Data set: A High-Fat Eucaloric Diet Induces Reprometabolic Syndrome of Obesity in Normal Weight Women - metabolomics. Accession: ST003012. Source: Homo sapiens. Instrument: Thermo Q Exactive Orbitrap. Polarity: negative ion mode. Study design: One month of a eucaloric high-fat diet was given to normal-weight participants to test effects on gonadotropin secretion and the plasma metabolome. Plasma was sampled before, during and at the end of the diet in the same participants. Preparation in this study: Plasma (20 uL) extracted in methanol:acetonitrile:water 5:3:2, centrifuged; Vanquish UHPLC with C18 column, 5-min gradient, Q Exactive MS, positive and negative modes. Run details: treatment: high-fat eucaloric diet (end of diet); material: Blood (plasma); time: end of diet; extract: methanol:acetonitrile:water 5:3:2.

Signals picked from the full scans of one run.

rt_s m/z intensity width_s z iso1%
238 215.846 4.6e4 9 - -
238 113.023 4.4e4 21 - -
238 106.037 4.3e4 4 - -
238 138.889 4.0e4 11 - -
238 159.014 3.5e4 6 - -
238 137.966 3.1e4 3 - -
238 119.932 3.1e4 3 - -
238 171.006 2.7e4 6 - -
238 160.938 2.6e5 18 - -
238 132.899 1.8e5 20 - -
238 146.922 1.4e5 15 - -
238 147.920 6.2e4 18 - -
238 316.890 6.1e4 19 - -
238 83.032 5.4e4 20 - -
238 102.932 4.2e4 12 - -
238 292.946 4.0e4 5 - -
238 292.891 3.9e4 6 - -
238 179.093 3.2e4 2 - -
238 170.046 3.0e4 5 - -
238 174.997 2.8e4 5 - -
238 116.940 6.0e4 2 - -
238 106.043 4.8e4 6 - -
239 199.919 5.1e4 19 - -
239 153.030 2.7e4 4 - -
239 131.060 2.7e4 3 - -
240 98.954 7.6e4 19 - -
240 148.918 5.3e4 18 - -
240 96.975 4.1e4 5 - -
241 214.859 2.6e5 11 - -
241 93.000 2.5e4 3 - -
241 117.066 3.6e4 20 - -
241 171.946 3.1e4 4 - -
241 199.073 2.7e4 3 - -
241 198.864 2.5e4 2 - -
241 165.018 2.4e4 6 - -
241 234.820 7.5e4 6 - -
241 116.962 5.1e4 11 - -
241 299.777 4.2e4 6 - -
241 197.885 3.6e4 6 - -
241 215.093 3.5e4 4 - -
241 271.023 3.5e4 5 - -
241 297.829 3.4e4 8 - -
241 113.071 3.4e4 16 - -
241 111.007 2.6e4 6 - -
242 218.852 1.5e5 11 - -
242 154.974 1.0e5 9 - -
242 114.935 6.3e4 12 - -
242 123.901 4.8e4 16 - -
242 116.894 4.6e4 5 - -
242 188.949 4.5e4 6 - -
242 160.917 4.1e4 15 - -
242 115.006 3.5e4 25 - -
242 236.817 2.8e4 3 - -
242 109.003 2.4e4 2 - -
242 199.850 6.5e4 8 - -
242 162.967 5.9e4 8 - -
242 117.931 4.0e4 14 - -
242 318.778 2.9e4 5 - -
242 108.038 2.6e4 5 - -
243 276.820 4.3e4 6 - -
243 314.785 4.2e4 6 - -
243 160.070 3.4e4 2 - -
243 151.070 3.1e4 4 - -
243 163.050 3.0e4 2 - -
243 215.859 3.0e4 6 - -
243 142.061 2.9e4 4 - -
243 213.078 3.6e4 4 - -
243 220.084 3.4e4 4 - -
243 255.100 3.3e4 4 - -
243 178.073 3.0e4 2 - -
243 229.084 2.8e4 4 - -
243 206.068 2.6e4 4 - -
243 92.013 2.3e4 4 - -
244 78.958 9.7e4 21 - -
244 185.046 2.9e4 4 - -
244 197.083 2.4e4 5 - -
244 240.933 3.3e5 21 - -
244 316.779 2.8e5 6 - -
244 200.858 2.3e5 13 - -
244 340.796 2.2e5 15 1 17
244 292.837 1.8e5 7 1 20
244 296.829 1.4e5 8 - -
244 337.797 1.4e5 18 - -
244 334.798 1.2e5 15 - -
244 317.779 1.1e5 6 - -
244 336.796 8.0e4 16 - -
244 164.934 7.8e4 15 - -
244 196.894 7.8e4 12 - -
244 148.949 6.0e4 10 - -
244 201.858 5.8e4 13 - -
244 262.881 5.3e4 12 - -
244 300.900 4.4e4 20 - -
244 242.911 3.8e4 19 - -
244 206.961 3.7e4 12 - -
244 348.998 3.6e4 4 - -
244 145.999 3.5e4 8 - -
244 262.819 3.3e4 17 - -
245 174.947 1.8e5 21 - -
245 156.998 4.7e4 23 - -
245 160.982 3.9e4 11 - -
245 217.073 3.8e4 9 - -
245 164.944 3.2e4 9 - -
245 258.941 3.2e4 2 - -
245 143.915 3.1e4 14 - -
245 372.809 3.0e4 5 - -
245 179.093 2.6e4 4 - -
245 244.924 1.4e5 19 - -
245 129.003 7.5e4 18 - -
245 174.997 3.9e4 8 - -
245 210.958 2.6e5 12 - -
245 144.998 2.3e5 12 - -
245 230.909 2.0e5 14 1 25
245 114.987 1.4e5 11 - -
245 242.930 8.3e4 19 - -
245 336.957 7.0e4 6 - -
245 241.933 6.7e4 12 - -
245 132.980 5.8e4 4 - -
245 210.950 3.5e4 6 - -
245 256.946 3.3e4 5 - -
245 140.939 2.3e4 3 - -
246 170.978 3.1e4 7 - -
246 350.973 2.4e4 5 - -
246 180.965 1.9e5 14 - -
246 236.992 1.7e5 10 - -
246 338.795 1.4e5 20 - -
246 224.974 1.4e5 11 - -
246 189.007 1.4e5 20 - -
246 223.976 1.2e5 12 - -
246 188.009 1.1e5 21 - -
246 254.949 1.1e5 12 - -
246 184.903 8.9e4 9 - -
246 182.961 5.6e4 15 - -
246 203.004 3.6e4 10 - -
246 272.959 3.5e4 12 - -
246 238.989 3.0e4 8 - -
246 198.932 2.9e4 5 - -
246 146.996 2.8e4 3 - -
246 109.003 2.4e4 2 - -
247 131.983 6.7e4 9 - -
247 322.942 6.0e4 8 - -
247 156.907 3.5e4 10 - -
247 158.035 5.8e4 20 - -
247 203.057 5.6e4 13 - -
247 199.062 5.2e4 14 - -
247 200.057 4.0e4 5 - -
247 256.927 2.9e4 11 - -
247 276.897 2.8e4 4 - -
247 224.965 2.4e4 3 - -
248 201.904 3.4e4 14 - -
248 194.981 6.9e4 15 - -
248 352.935 5.0e4 9 - -
248 217.003 3.1e5 10 1 9
248 209.961 2.0e5 15 - -
248 200.880 1.2e5 9 - -
248 132.981 1.0e5 12 - -
248 285.990 9.8e4 8 - -
248 178.932 8.6e4 12 - -
248 260.942 6.2e4 10 - -
248 338.919 6.0e4 10 - -
248 152.970 5.4e4 14 - -
248 124.039 4.9e4 18 - -
248 232.084 4.8e4 13 - -
248 150.889 4.8e4 20 - -
248 196.905 4.5e4 14 - -
248 85.039 4.4e4 25 - -
248 190.888 4.4e4 19 - -
248 167.057 4.2e4 22 - -
248 178.942 3.8e4 13 - -
248 316.968 3.8e4 8 - -
248 198.918 3.4e4 10 - -
248 150.946 3.2e4 3 - -
248 99.007 3.2e4 14 - -
248 123.030 3.2e4 19 - -
248 212.937 3.2e4 5 - -
248 290.935 3.0e4 5 - -
248 226.927 2.9e4 11 - -
249 234.872 2.1e5 36 - -
249 246.886 1.4e5 11 - -
249 339.796 9.1e4 16 - -
249 302.952 5.7e4 9 - -
249 192.964 5.3e4 9 - -
249 180.912 3.2e4 8 - -
249 278.859 2.5e4 9 - -
249 210.900 3.1e4 14 - -
249 252.970 2.6e4 4 - -
249 136.931 2.5e4 11 - -
250 164.895 3.9e5 28 - -
250 161.893 3.8e5 28 - -
250 158.892 3.7e5 28 - -
250 132.922 3.2e5 25 - -
250 224.938 2.9e5 12 - -
250 140.045 2.6e5 20 - -
250 238.870 2.5e5 36 - -
250 88.987 2.3e5 15 - -
250 118.965 2.2e5 12 - -
250 127.050 1.9e5 38 - -
250 242.873 1.6e5 35 - -
250 98.035 1.5e5 19 - -
250 154.061 1.3e5 33 - -
250 155.045 1.2e5 19 - -
